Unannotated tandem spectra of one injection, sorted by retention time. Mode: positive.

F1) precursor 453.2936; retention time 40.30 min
mz,intensity
184.0887,16
203.0417,16
217.1391,20
219.8461,22
257.2101,10
289.7332,17
354.1773,18
383.3133,24
389.2202,13
392.3156,16
432.3087,26
434.2415,16
444.0378,19
446.1689,8
450.3747,14
450.8179,30
451.1642,20
451.3204,25
453.2944,100

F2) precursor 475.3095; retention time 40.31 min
mz,intensity
116.0570,19
152.0492,14
205.1125,15
215.1425,12
248.0827,16
275.1015,16
283.1541,13
298.2429,11
356.2010,17
358.1137,18
359.2397,12
373.1890,12
373.2236,17
397.3057,12
406.2295,14
431.3087,12
468.2166,13
469.8315,18
472.2871,13
472.3693,12
473.3456,100
475.3093,53

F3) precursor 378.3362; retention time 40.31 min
mz,intensity
130.0786,17
141.1118,8
143.0006,2
156.1366,19
181.1062,14
194.1786,22
221.1246,6
245.0540,7
281.2000,11
296.0423,11
309.1999,12
332.2904,14
336.2129,14
352.3572,11
354.1736,16
358.1739,14
360.3712,11
363.3216,9
375.3047,11
376.2067,11
376.2838,5
378.3323,100

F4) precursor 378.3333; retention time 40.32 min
mz,intensity
193.0471,19
276.0490,15
334.1417,11
335.2148,18
338.0825,11
343.1357,8
375.2780,12
376.2300,14
376.2556,21
376.3097,18
376.3323,25
378.3309,100

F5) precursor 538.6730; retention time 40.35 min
mz,intensity
226.9465,64
262.2610,55
280.2726,75
317.2912,86
325.2138,66
377.2726,80
401.0847,50
450.2996,57
491.3213,55
504.8250,80
518.4846,48
519.3203,57
519.4916,77
521.1185,48
521.4045,55
523.1768,62
533.3409,50
535.3357,62
535.3928,100
536.3023,68
536.5049,48
536.5970,79

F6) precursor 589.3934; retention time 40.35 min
mz,intensity
158.0860,35
170.0782,25
188.1091,19
199.0919,27
219.1336,23
243.1129,29
259.0475,27
261.0645,18
267.8290,30
311.2563,27
335.2189,29
361.1877,17
370.7621,24
479.1796,24
501.3551,19
529.2845,17
533.8140,24
543.4127,22
573.3978,24
586.3932,25
587.8628,39
589.3852,100

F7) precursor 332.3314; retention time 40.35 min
mz,intensity
86.8888,17
91.0523,22
136.1303,41
197.9796,39
199.9373,54
200.1482,50
240.8950,37
241.2716,48
242.2796,38
270.0954,33
283.9347,29
284.2431,41
300.1523,44
323.8132,38
330.2642,37
332.3336,100

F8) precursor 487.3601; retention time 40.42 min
mz,intensity
180.8440,15
215.1191,8
249.8553,15
271.1154,18
289.1817,15
330.1840,15
359.1680,13
392.1737,17
417.2401,13
418.2317,7
428.3116,15
433.0613,11
443.3507,9
444.4190,11
445.2746,8
453.3206,21
476.0583,11
484.2935,11
485.0902,9
485.3269,9
485.3638,22
487.3571,100

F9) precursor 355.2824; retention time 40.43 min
mz,intensity
103.0527,15
142.0724,21
156.1416,25
158.9619,17
184.0779,22
249.2208,29
277.7329,14
296.2920,15
299.1259,9
313.2926,14
316.2323,12
319.0568,15
331.2940,33
332.3024,27
334.3668,10
338.3308,24
339.3489,21
340.2134,23
353.1980,20
353.2555,41
353.4067,6
355.2800,100

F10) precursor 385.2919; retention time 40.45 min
mz,intensity
101.0240,25
101.0680,9
146.1157,27
184.0670,21
213.1638,17
231.1743,16
265.3189,22
296.3332,18
303.1771,12
337.1944,17
340.2538,14
368.2566,20
383.2309,21
383.2821,27
383.3677,19
383.4106,14
385.2869,100

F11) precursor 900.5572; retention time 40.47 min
mz,intensity
59.0502,26
107.0842,28
146.9816,61
147.0162,27
301.0484,29
520.0428,28
543.4372,40
629.5596,38
651.5298,36
717.4808,81
718.4799,33
719.4871,34
721.5146,52
726.5021,32
752.5124,28
794.4886,29
811.4996,31
828.5563,27
830.5754,37
833.5978,46
896.5504,30
900.5473,100

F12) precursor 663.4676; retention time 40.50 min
mz,intensity
133.0850,39
147.0986,40
180.1097,41
184.0782,48
249.1929,48
251.1807,44
284.1624,37
315.8405,40
325.7050,55
337.1875,40
355.9012,35
363.9097,38
365.8925,35
392.9899,41
423.2573,44
446.4089,40
503.6593,37
504.3066,44
528.5983,47
660.5782,36
661.4360,100
663.4697,84

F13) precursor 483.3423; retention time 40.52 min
mz,intensity
73.9292,31
123.0441,43
193.1148,59
194.1344,30
287.1500,30
303.2432,30
324.2352,30
324.2818,44
328.2181,32
365.2849,39
366.2889,30
383.3175,30
397.3060,40
409.3073,55
429.2962,37
465.3321,47
466.3544,43
467.3225,32
481.2471,39
481.3027,79
481.4059,33
483.3436,100

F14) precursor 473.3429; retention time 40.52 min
mz,intensity
221.1070,40
226.2249,54
226.9432,35
259.1241,53
265.1540,36
270.9687,28
296.1555,35
304.9318,31
352.1634,27
373.2124,38
391.3005,26
394.3706,30
402.2200,28
403.2615,29
423.1712,47
435.2826,31
436.0255,27
457.3860,29
470.3449,38
471.2855,63
471.3288,38
473.3445,100

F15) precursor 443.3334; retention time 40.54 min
mz,intensity
85.9920,2
147.1197,19
187.0847,15
202.1614,16
223.0952,17
303.7486,7
310.9120,11
373.2253,18
374.2229,12
375.2199,18
377.1984,13
377.2654,18
440.3205,12
441.2942,29
441.3323,22
443.3349,100

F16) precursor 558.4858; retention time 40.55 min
mz,intensity
242.9233,26
304.1542,23
324.6575,25
333.1499,28
355.3307,20
364.2506,26
373.2043,34
381.2216,32
419.3060,34
420.3449,27
474.0864,25
489.2773,25
501.4297,29
536.6328,31
537.5314,34
538.5195,32
547.9915,16
555.3525,27
555.5524,23
555.8582,40
556.4678,26
558.4807,100

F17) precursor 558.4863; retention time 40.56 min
mz,intensity
150.9769,38
173.1488,44
198.9678,36
233.1403,34
264.2670,40
265.2700,26
313.2969,29
317.2088,32
339.0991,31
357.1055,31
357.1394,33
400.2397,29
419.2079,30
443.3253,47
489.4044,33
538.5179,32
539.0118,29
555.5624,32
555.8671,30
556.3360,35
556.8755,41
558.4866,100

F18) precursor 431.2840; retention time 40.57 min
mz,intensity
110.1113,27
158.9604,28
158.9868,33
160.0793,23
161.2008,21
203.1746,25
214.0819,30
226.9422,66
227.2394,23
311.2940,22
312.2911,22
318.1409,30
352.1030,25
362.9195,21
396.3190,24
399.2674,32
428.2372,30
428.3112,23
429.2624,23
429.3158,77
429.3784,23
431.2865,100

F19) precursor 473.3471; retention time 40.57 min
mz,intensity
137.0129,38
171.0125,59
221.0918,44
270.9699,68
271.9868,69
326.4044,56
327.3031,9
335.2543,47
336.9312,49
339.1869,65
426.2889,63
437.3044,49
437.4125,50
445.2910,35
455.3165,75
456.8282,59
470.1457,34
470.3483,41
471.3247,93
471.3795,37
473.3447,100

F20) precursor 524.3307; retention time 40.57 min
mz,intensity
298.3401,71
314.2656,55
314.3255,58
318.1976,64
319.2033,84
365.2757,47
377.2715,47
378.2531,64
383.2994,71
391.2328,73
453.2991,73
455.3080,56
457.8445,51
463.2811,73
488.3273,100
521.2985,65
521.3712,47
522.2796,58
522.3478,85
522.3842,60
522.4205,53
522.5883,75

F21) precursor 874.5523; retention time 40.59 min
mz,intensity
97.8594,32
125.0014,36
146.9773,77
147.0022,38
184.0721,91
213.1840,34
359.7220,33
415.2380,38
543.4324,33
625.5112,33
627.5298,34
694.4722,40
749.5337,36
771.4531,33
806.5494,52
808.5721,37
811.6593,35
822.5203,33
870.7266,42
871.5166,47
871.6096,44
874.5421,100

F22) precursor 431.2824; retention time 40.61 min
mz,intensity
81.9293,24
160.9740,34
161.0295,27
176.0788,21
204.1426,33
205.0642,31
226.9511,51
228.9486,31
269.1906,35
309.9768,20
317.3014,18
337.3444,35
362.9323,21
362.9473,25
367.2552,22
390.1998,27
397.8372,24
428.2892,29
429.2549,24
429.3208,88
429.3785,26
431.2846,100

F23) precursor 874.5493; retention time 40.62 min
mz,intensity
146.9838,38
184.0743,100
193.1355,35
273.1855,33
413.2129,31
415.2688,39
504.0919,37
543.4299,38
547.3265,30
658.4075,35
688.8340,31
696.5008,50
726.4902,64
727.5225,42
753.5653,43
788.5306,30
802.5235,31
809.6002,30
810.5025,44
822.5200,36
872.5463,40
874.5517,35

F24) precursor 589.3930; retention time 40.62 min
mz,intensity
108.0907,44
157.0639,40
173.1491,38
253.1192,40
263.1309,36
263.7408,46
268.0956,49
317.2023,31
333.2300,40
334.3162,31
335.2404,39
348.3638,42
423.2079,29
447.2871,34
519.9656,35
543.3100,34
554.8138,29
587.1343,39
587.4503,51
587.5091,29
587.5447,60
589.3931,100

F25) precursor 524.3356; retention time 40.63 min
mz,intensity
104.1011,30
151.1508,69
233.2288,40
250.1543,30
341.0212,26
384.3222,49
387.1618,25
409.9414,13
453.3127,44
454.2827,33
454.3293,33
481.2140,34
485.3405,36
506.3984,20
521.3177,39
521.3541,39
521.4086,39
521.4767,34
522.3216,46
522.4494,39
522.5977,100
524.3428,85

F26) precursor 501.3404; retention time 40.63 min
mz,intensity
158.9545,18
160.0117,27
199.1366,34
208.1310,25
217.1012,28
226.9423,49
346.1074,27
355.2299,33
361.1912,36
407.3247,22
410.7712,22
417.2934,19
433.6579,27
444.2519,22
455.3410,24
462.2255,20
467.7697,23
470.2846,20
498.3494,23
499.2376,27
499.3178,50
501.3354,100

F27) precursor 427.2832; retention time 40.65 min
mz,intensity
95.0610,16
133.0437,10
137.0481,11
158.9621,13
179.1183,9
187.1475,11
226.9491,31
273.2218,13
313.1850,10
318.1735,15
323.7521,10
358.1442,14
377.8712,13
384.7672,11
386.2703,12
396.6841,10
408.2845,11
424.2846,12
425.2436,10
425.3010,16
425.3625,15
427.2829,100

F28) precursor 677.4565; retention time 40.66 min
mz,intensity
125.0017,17
184.0746,100
222.1550,18
257.1657,18
260.1591,24
267.1621,18
287.1972,18
309.3331,17
355.1138,17
358.0539,20
400.2684,19
419.2292,18
430.9376,18
463.1152,22
464.0357,18
558.0363,17
576.3771,17
608.3738,18
618.3856,18
623.3452,17
663.8068,17
674.3921,25

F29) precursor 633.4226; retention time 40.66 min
mz,intensity
97.1056,67
133.0827,100
177.1068,63
199.0945,56
248.1926,62
250.2487,60
253.0909,78
309.8789,96
316.0595,63
358.1442,62
362.9384,66
377.9137,86
430.9087,56
446.4718,58
463.3121,77
467.3484,62
467.8214,67
512.6688,63
551.3535,70
570.2590,59
598.4194,58
630.8842,66

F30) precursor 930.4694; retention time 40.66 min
mz,intensity
146.9883,100
147.9919,43
172.9478,37
309.2247,45
310.2046,39
337.2641,40
418.2607,34
528.1365,32
544.4357,55
629.5464,32
667.4446,71
693.9897,34
726.5089,80
727.5114,52
755.5101,33
792.5090,49
793.5363,32
794.5036,46
795.4981,39
926.6318,47
928.7274,35
928.7975,32

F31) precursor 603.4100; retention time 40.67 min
mz,intensity
158.0808,28
297.2550,17
307.1895,23
371.1218,21
395.3269,20
427.2716,19
431.9495,20
434.2379,21
439.3286,22
439.3578,24
444.8725,23
469.2762,19
517.3664,27
540.3572,24
546.2574,18
557.4024,28
600.0111,17
600.3716,22
600.5582,20
601.3887,47
601.4659,32
603.4059,100

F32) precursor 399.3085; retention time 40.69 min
mz,intensity
151.9610,21
166.0439,35
166.8931,32
170.9453,24
179.0544,28
184.0689,28
249.9813,24
264.1964,8
264.2708,31
283.2480,17
295.2255,10
299.2398,15
313.1603,15
351.2946,19
379.2988,21
381.3230,19
384.3148,6
397.1000,8
397.3018,35
397.4408,40
399.3044,100

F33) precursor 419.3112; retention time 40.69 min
mz,intensity
149.0290,24
177.0962,15
208.0219,20
268.1021,30
270.9062,28
281.9477,26
287.2477,21
293.2948,21
346.2442,9
348.2863,26
349.1994,22
349.2775,17
353.2726,25
363.7730,20
417.2300,20
417.3026,31
417.3624,21
419.3117,100

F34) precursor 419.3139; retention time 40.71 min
mz,intensity
142.1721,13
214.9036,18
312.1373,3
321.1313,20
321.1670,24
327.2067,20
331.1644,18
345.1020,19
353.3250,19
391.2809,14
400.3201,12
402.7866,8
414.2728,6
417.2722,17
417.2897,30
419.3130,100

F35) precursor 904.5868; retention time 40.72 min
mz,intensity
57.0430,25
131.8697,27
146.9802,45
172.0859,30
201.1621,26
206.0621,27
505.1463,27
544.4510,31
649.9096,26
717.4928,30
718.5198,39
722.5078,57
725.5551,38
754.5211,39
756.3302,27
775.5045,27
793.5363,27
845.4819,26
846.5000,41
900.5875,34
902.5679,70
904.5814,100

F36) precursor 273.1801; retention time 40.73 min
mz,intensity
114.9972,35
189.1442,19
240.9907,27
255.1483,20
271.2077,36
273.1779,100

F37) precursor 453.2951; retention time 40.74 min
mz,intensity
151.0361,37
161.1307,36
250.1452,18
254.0632,24
266.2628,15
270.3276,24
278.7784,16
305.7279,31
379.2954,33
382.2948,29
391.3207,25
413.2785,23
450.1310,12
450.2801,32
451.3172,16
451.4144,23
453.2956,100

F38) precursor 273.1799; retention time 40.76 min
mz,intensity
189.1277,16
203.1820,20
246.1701,26
252.2534,26
254.3199,24
261.1255,16
262.1741,9
264.0448,3
273.1765,100

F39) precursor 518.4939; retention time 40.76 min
mz,intensity
135.0028,61
184.0729,91
262.2581,64
263.2570,55
263.2796,61
298.3499,71
315.0107,52
429.3213,100
432.3921,98
447.2540,79
453.2792,86
453.3115,62
456.7616,57
463.2097,71
479.2361,62
484.3733,66
500.4962,75
510.3082,75
515.3796,61
516.2502,61
516.3425,77
518.4904,68

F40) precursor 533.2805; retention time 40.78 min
mz,intensity
166.0798,24
229.0180,15
250.2456,16
262.2470,26
263.2569,17
280.2651,14
309.0291,14
355.8638,14
390.2001,14
419.2551,20
420.7779,22
433.1636,22
467.3465,14
472.3224,14
494.3095,14
503.8781,18
518.4940,37
518.5339,23
529.3849,14
530.4481,14
531.3834,44
533.2784,100

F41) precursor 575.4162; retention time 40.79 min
mz,intensity
185.1237,22
200.1791,18
273.2022,19
318.1700,13
371.1411,18
373.2164,8
375.1974,17
432.3217,16
469.3883,15
507.1148,9
509.0870,22
535.2711,9
570.6487,15
572.3933,17
572.5360,10
572.7834,7
573.2690,10
573.3452,17
573.4227,16
573.4914,27
575.4145,100

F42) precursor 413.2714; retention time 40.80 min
mz,intensity
175.1438,26
190.1684,36
301.1248,25
304.6824,13
305.2450,24
318.0428,28
319.1395,20
345.2688,31
348.2866,18
349.2893,30
349.7502,19
351.3138,31
366.4029,17
369.3510,20
371.1570,20
377.3193,31
379.3057,39
397.2910,24
410.2858,39
411.2623,28
411.3001,29
413.2717,100

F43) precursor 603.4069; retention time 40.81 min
mz,intensity
164.9928,25
175.0332,25
211.8686,18
231.1417,25
253.0913,18
261.1386,22
270.2460,32
273.1729,24
378.3203,26
459.2813,23
467.3535,18
468.2653,18
469.3631,18
535.3822,21
600.3531,30
600.4701,23
600.5334,21
601.3648,25
601.4006,21
601.4673,22
601.5651,28
603.4070,100

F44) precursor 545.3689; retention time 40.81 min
mz,intensity
143.0890,14
164.0058,10
273.1858,12
280.2646,14
306.1106,10
344.2239,12
402.3245,14
408.3213,11
409.1454,12
413.3068,17
471.3426,12
485.2625,10
487.2664,12
487.3479,11
524.0054,17
524.3377,9
530.3927,12
543.2324,13
543.3693,13
543.4873,10
543.5475,9
545.3690,100

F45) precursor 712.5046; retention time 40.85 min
mz,intensity
71.9981,23
174.1188,22
184.0746,100
191.1292,22
230.1177,23
235.7990,28
244.1681,23
248.1645,23
268.9137,25
301.1970,22
348.9434,22
404.2647,29
418.8468,28
479.0228,25
479.3014,23
497.8350,24
513.3267,24
583.2771,22
657.3641,22
665.3861,22
704.5156,38
710.0642,24

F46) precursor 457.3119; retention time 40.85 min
mz,intensity
121.0977,65
147.1128,82
149.0461,81
225.1198,65
253.2872,56
341.2748,56
361.9098,56
394.2130,51
398.1669,54
399.3025,79
401.6662,46
405.2529,11
415.2449,82
454.2026,65
454.3297,44
455.2906,74
455.3208,93
455.3470,100

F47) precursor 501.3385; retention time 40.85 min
mz,intensity
219.1630,12
239.0037,10
268.2978,14
270.1542,11
273.1830,22
303.8531,10
320.1880,10
322.1443,11
355.2227,13
387.2951,11
393.7512,8
394.7620,9
431.3590,12
455.3390,10
485.2971,10
498.2965,10
498.3472,9
498.3809,15
499.2113,15
499.3846,9
499.4157,15
501.3394,100

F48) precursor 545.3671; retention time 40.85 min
mz,intensity
135.0929,23
142.0940,39
146.9817,28
208.0078,27
273.1727,27
323.1658,40
342.3079,23
365.2615,23
370.7085,19
477.2358,7
543.3702,19
543.4052,30
543.7788,9
545.3692,100

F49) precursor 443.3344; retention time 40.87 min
mz,intensity
115.0483,5
146.1136,11
189.1058,14
266.7886,8
275.1151,8
304.9738,11
328.0060,9
331.2116,6
345.2130,7
379.2836,9
381.7622,4
385.9111,7
401.2320,8
438.0378,7
440.3047,10
440.3381,11
440.3840,10
440.4466,13
441.3003,22
441.3568,8
443.3315,100

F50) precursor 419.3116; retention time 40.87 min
mz,intensity
169.0295,11
195.1110,22
198.8254,20
238.0885,23
247.1007,33
263.1344,25
287.1941,28
296.2755,20
335.2808,26
348.2937,32
349.2080,49
349.2592,31
350.2142,25
361.2595,25
385.1537,17
417.3040,47
419.3163,100

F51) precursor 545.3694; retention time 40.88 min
mz,intensity
124.1207,23
184.0648,21
184.1052,32
187.1503,26
208.0020,23
230.1901,19
263.0538,31
397.2945,25
410.1512,30
435.8432,15
441.3150,27
465.4120,20
481.2798,20
499.3757,24
517.6924,34
524.0037,40
536.3160,31
541.0095,16
542.5507,22
543.4066,22
543.5331,36
545.3646,100

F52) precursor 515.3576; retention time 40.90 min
mz,intensity
121.0649,31
161.0852,35
233.1592,13
249.0299,10
262.2610,27
292.0501,28
311.2178,23
371.2239,30
381.2962,23
383.0298,12
449.2959,38
473.4166,22
510.0164,10
513.3245,26
513.3723,26
513.6602,8
515.3564,100

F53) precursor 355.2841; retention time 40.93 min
mz,intensity
97.0489,30
103.0609,29
124.1118,28
142.0371,20
190.9808,17
223.2472,27
226.0546,25
240.1302,23
310.8495,13
312.1796,23
313.2134,31
315.9325,23
331.3055,25
332.3272,38
333.7170,34
336.1880,14
341.2014,20
342.4146,28
343.2024,19
353.2598,19
355.2865,100

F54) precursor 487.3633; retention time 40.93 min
mz,intensity
122.0998,13
123.1148,12
195.0055,14
245.1261,14
246.0796,13
292.9104,13
310.8215,14
332.8203,13
349.1961,11
350.2112,11
390.1178,20
391.1317,10
417.1841,18
419.1969,13
443.3349,10
468.3379,16
473.2348,14
485.1131,9
485.2678,14
485.3336,9
485.3759,19
487.3672,100

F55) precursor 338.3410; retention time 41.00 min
mz,intensity
110.1011,76
111.0755,58
128.1041,67
137.0387,73
162.1796,64
167.0806,64
171.0336,67
172.1223,58
181.1866,68
193.2018,41
198.1780,61
223.9427,42
273.1296,71
283.1542,47
307.7647,27
321.3306,100
322.3117,41
324.1779,58
336.1730,39
336.2807,73
338.3368,73

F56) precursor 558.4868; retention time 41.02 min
mz,intensity
159.1500,7
221.1305,7
265.1700,9
289.1514,7
296.9977,4
312.2915,8
342.7379,5
383.4262,8
388.3361,5
398.1465,7
399.3376,7
402.9179,4
414.8311,7
418.8095,7
466.3598,6
514.3806,6
537.3932,5
537.5131,7
555.5021,7
556.3883,5
556.4493,10
558.4849,100

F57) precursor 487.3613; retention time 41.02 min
mz,intensity
149.1260,4
237.8642,12
290.1667,14
349.2150,17
350.2068,26
350.7317,13
351.2123,16
361.8033,18
387.2827,15
417.1874,19
437.2509,13
438.0163,12
444.9895,11
446.2530,7
484.2631,11
484.3287,9
484.7095,6
485.2043,13
485.3007,14
485.3313,12
485.3699,12
487.3593,100

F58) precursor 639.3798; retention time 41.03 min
mz,intensity
262.8405,18
264.2706,11
283.0938,13
296.2032,15
301.1189,11
343.2129,15
349.2029,14
352.8912,22
363.3178,12
377.1947,13
382.2551,12
466.2911,17
509.3196,11
510.3278,12
569.3329,14
578.5507,15
636.1487,13
636.7206,12
636.8962,18
637.3674,14
637.4089,13
639.3770,100

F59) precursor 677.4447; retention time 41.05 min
mz,intensity
184.0745,95
201.1252,17
214.1142,17
237.1503,19
239.1171,18
247.8344,17
263.1727,19
301.1931,19
311.6980,19
322.2117,18
327.1957,17
342.9662,18
349.2123,51
350.2213,18
351.8835,23
381.0044,24
382.2280,17
396.7432,19
403.2293,18
455.2578,18
466.2740,17
677.4476,100

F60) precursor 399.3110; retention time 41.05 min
mz,intensity
97.0644,30
110.1282,3
134.1007,24
147.0909,21
151.9193,18
184.1023,9
217.1802,18
238.7299,13
283.2478,26
311.2804,17
357.1436,15
368.2617,15
373.1546,14
379.3081,18
388.2617,4
396.3235,14
396.7828,11
397.2924,35
397.3415,18
399.3114,100

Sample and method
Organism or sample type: Mus musculus
Instrument: maXis
Sample: material: brain
Project: Autism MIA mouse model 20140808
Keywords: proteomics
